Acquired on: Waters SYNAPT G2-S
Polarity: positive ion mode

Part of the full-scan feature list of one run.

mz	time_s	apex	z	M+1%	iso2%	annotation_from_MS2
742.536	705	3.7e4	1	42	11	C41H77NO8P+
746.568	705	3.6e4	1	44	11
716.522	705	2.1e4	1	41	9
798.599	705	1.2e4	1	48	-
625.518	705	1.1e4	1	44	22
601.517	705	8.6e3	1	32	-
599.503	705	7.9e3	1	41	-
788.671	705	7.8e3	1	30	7
703.574	705	7.7e3	1	42	19
575.503	705	5.8e3	-	-	-
794.563	705	5.6e3	1	45	-
813.683	705	5.3e3	-	-	-
788.518	705	4.5e3	1	55	-
720.551	705	4.0e3	-	-	-
810.542	705	3.5e3	1	49	-
724.528	705	3.4e3	1	27	-
762.503	705	3.1e3	1	36	-
820.581	705	3.0e3	1	78	-
786.503	705	2.9e3	1	63	-
738.504	705	2.5e3	1	41	-
750.542	705	2.3e3	1	64	-
822.599	705	2.2e3	1	51	-
836.610	709	3.8e4	1	45	13
810.600	714	5.4e5	1	47	12	C46H84NO8P [M+H]+
832.582	714	1.9e4	1	51	-	C46H84NNaO8P+
848.556	714	1.1e4	1	55	-
848.617	714	5.0e3	1	42	-
760.584	722	3.3e5	1	42	10	PC 34:1, C42H82NO8P [M+H]+
734.569	722	1.8e4	-	-	-
786.600	733	6.2e5	1	44	10	C44H85NO8P+
808.582	733	2.9e4	1	48	-
824.556	733	1.8e4	1	51	19	C44H84KNO8P+
799.544	733	2.5e3	-	-	-
824.614	737	8.0e3	1	54	-
812.616	742	2.0e5	1	47	12	PC 38:3, C46H86NO8P [M+H]+
839.631	742	2.5e3	-	-	-
630.618	745	1.3e4	1	44	9
648.628	745	3.8e3	1	38	-
834.597	750	2.1e4	1	44	-	C46H86NNaO8P+
833.585	750	1.3e4	-	-	-
817.609	750	4.9e3	1	29	-
796.623	750	3.3e3	1	38	12
703.578	750	2.9e3	-	-	-
812.661	750	2.6e3	-	-	-
604.602	753	4.8e4	-	-	-
264.268	753	3.6e3	1	20	-
652.538	753	2.3e3	1	57	-
707.501	757	6.1e3	-	-	-
800.616	762	5.0e4	1	46	12	C45H86NO8P [M+H]+
774.600	762	3.8e4	1	40	13
746.605	762	1.9e4	1	45	10
681.484	762	7.0e3	-	-	-
748.584	762	4.6e3	1	51	14
665.511	762	3.3e3	-	-	-
822.597	765	5.6e3	1	60	-
838.572	765	3.8e3	1	50	-
812.555	765	2.8e3	-	-	-
788.515	765	2.2e3	-	-	-
720.589	770	7.6e3	1	48	12
798.539	770	5.1e3	-	-	-
772.621	770	3.6e3	1	43	-
838.631	774	3.8e4	1	52	16
826.631	774	7.3e3	1	52	13
651.257	774	3.9e3	-	-	-
635.283	774	2.8e3	-	-	-
517.370	774	2.1e3	-	-	-
695.283	778	3.3e3	1	28	26
657.485	782	5.6e4	1	42	14
641.511	782	4.3e4	1	40	11
631.469	782	2.9e4	-	-	-
615.495	782	2.5e4	1	39	-
601.519	782	1.0e4	1	40	-
339.289	782	4.9e3	-	-	-
739.309	782	2.4e3	1	35	27
783.335	790	2.6e3	1	34	-
683.501	794	1.4e4	-	-	-
667.526	794	7.5e3	-	-	-
103.956	794	7.2e3	-	-	-
124.087	794	6.7e3	-	-	-
707.501	794	5.6e3	-	-	-
144.982	794	3.8e3	-	-	-
359.240	794	3.5e3	-	-	-
105.954	794	2.9e3	-	-	-
170.096	794	2.6e3	-	-	-
709.511	794	2.4e3	-	-	-
824.555	799	2.0e4	-	-	-
796.524	799	1.0e4	-	-	-
788.616	802	7.8e5	1	44	10
814.631	802	3.3e5	1	46	11	PC 38:2, C46H88NO8P [M+H]+
810.598	802	3.2e5	1	44	21
768.553	802	2.4e5	1	43	21
790.536	802	1.3e5	1	43	-
836.613	802	1.2e5	1	48	-
766.536	802	7.3e4	1	42	-
792.551	802	5.9e4	1	40	29
806.509	802	4.1e4	1	50	28
837.681	802	3.0e4	1	56	-
780.551	802	2.4e4	1	44	-
782.509	802	1.7e4	-	-	-
840.646	802	1.6e4	1	50	-
798.537	802	1.6e4	-	-	-
796.583	802	1.6e4	1	52	22
786.504	802	1.5e4	-	-	-
812.516	802	1.3e4	-	-	-
809.650	802	1.2e4	1	60	-
738.505	802	1.2e4	1	43	-
804.552	802	1.1e4	1	52	-
762.504	802	9.8e3	1	40	-
828.495	802	9.4e3	1	39	-
823.605	802	8.8e3	1	60	-
823.666	802	8.2e3	-	-	-
802.482	802	8.0e3	1	28	-
818.566	802	7.4e3	-	-	-
822.598	802	7.1e3	-	-	-
822.534	802	5.7e3	-	-	-
772.519	802	5.1e3	-	-	-
835.666	802	5.0e3	1	52	-
831.514	802	4.1e3	1	65	-
844.523	802	3.9e3	-	-	-
784.508	802	3.4e3	1	54	-
754.539	802	3.0e3	-	-	-
778.535	802	2.6e3	-	-	-
834.554	802	2.6e3	-	-	-
776.556	802	2.6e3	1	62	-
721.592	802	2.4e3	-	-	-
815.700	807	5.0e5	1	48	12	SM 42:1;O2, C47H95N2O6P [M+H]+
758.569	807	3.1e5	1	41	-	PC 34:2, C42H80NO8P [M+H]+
786.600	807	3.0e5	1	45	-	PC 36:2, C44H84NO8P [M+H]+
760.584	807	2.9e5	1	40	20	PC 34:1, C42H82NO8P [M+H]+
787.668	807	2.7e5	1	48	13
627.535	807	1.7e5	1	40	12
806.569	807	1.5e5	1	48	-	PC 38:6, C46H80NO8P [M+H]+
801.684	807	1.3e5	1	47	14
782.568	807	1.3e5	1	46	-	C42H82NNaO8P+
784.583	807	1.1e5	1	43	-
813.683	807	1.1e5	1	48	-
744.553	807	9.6e4	1	42	14
785.653	807	7.7e4	1	53	-
764.522	807	5.5e4	1	47	-	PE 38:6, C43H74NO8P [M+H]+
811.668	807	5.4e4	1	50	-
703.575	807	4.3e4	1	43	18
834.599	807	4.3e4	1	51	-
742.536	807	2.9e4	1	46	-
603.534	807	2.9e4	1	38	13
651.534	807	2.9e4	1	46	25
601.518	807	2.7e4	1	36	-
759.637	807	2.7e4	-	-	-
184.073	807	2.4e4	-	-	-
575.503	807	2.4e4	1	42	-
740.522	807	2.4e4	1	49	-
716.522	807	2.3e4	1	46	-
832.583	807	2.3e4	1	48	-
623.504	807	2.2e4	1	49	-
734.569	807	1.9e4	1	38	8
731.606	807	1.7e4	1	44	23
756.553	807	1.7e4	1	42	-
341.305	807	1.5e4	-	-	-
718.536	807	1.4e4	1	41	-
732.553	807	1.1e4	1	47	-
577.517	807	1.0e4	1	41	-
649.518	807	6.9e3	1	40	-
830.568	807	5.9e3	1	45	-
597.487	807	5.0e3	1	44	-
820.585	807	4.9e3	1	49	-
763.458	807	4.7e3	1	48	-
810.526	807	4.5e3	1	41	-
745.619	807	4.1e3	-	-	-
752.560	807	4.1e3	1	44	-
835.533	807	4.0e3	-	-	-
832.528	807	3.3e3	-	-	-
655.565	807	3.2e3	-	-	-
833.539	807	3.1e3	1	72	-
730.539	807	3.0e3	-	-	-
264.269	807	2.6e3	-	-	-
399.347	807	2.5e3	-	-	-
846.515	807	2.4e3	-	-	-
645.544	807	2.4e3	-	-	-
774.527	807	2.3e3	-	-	-
599.503	811	5.1e4	1	41	-
836.543	811	4.1e4	1	51	-
625.518	811	3.5e4	1	42	-
813.548	811	9.6e3	-	-	-
122.964	811	6.1e3	-	-	-
828.552	811	3.5e3	1	73	-
526.313	811	2.9e3	-	-	-
131.930	815	4.9e3	-	-	-
193.930	815	2.2e3	-	-	-
141.959	820	9.0e3	-	-	-
111.968	820	2.4e3	-	-	-
113.964	823	3.3e4	-	-	-
137.988	840	1.9e4	1	8	-
262.857	840	2.9e3	-	-	-
130.967	843	4.4e3	-	-	-
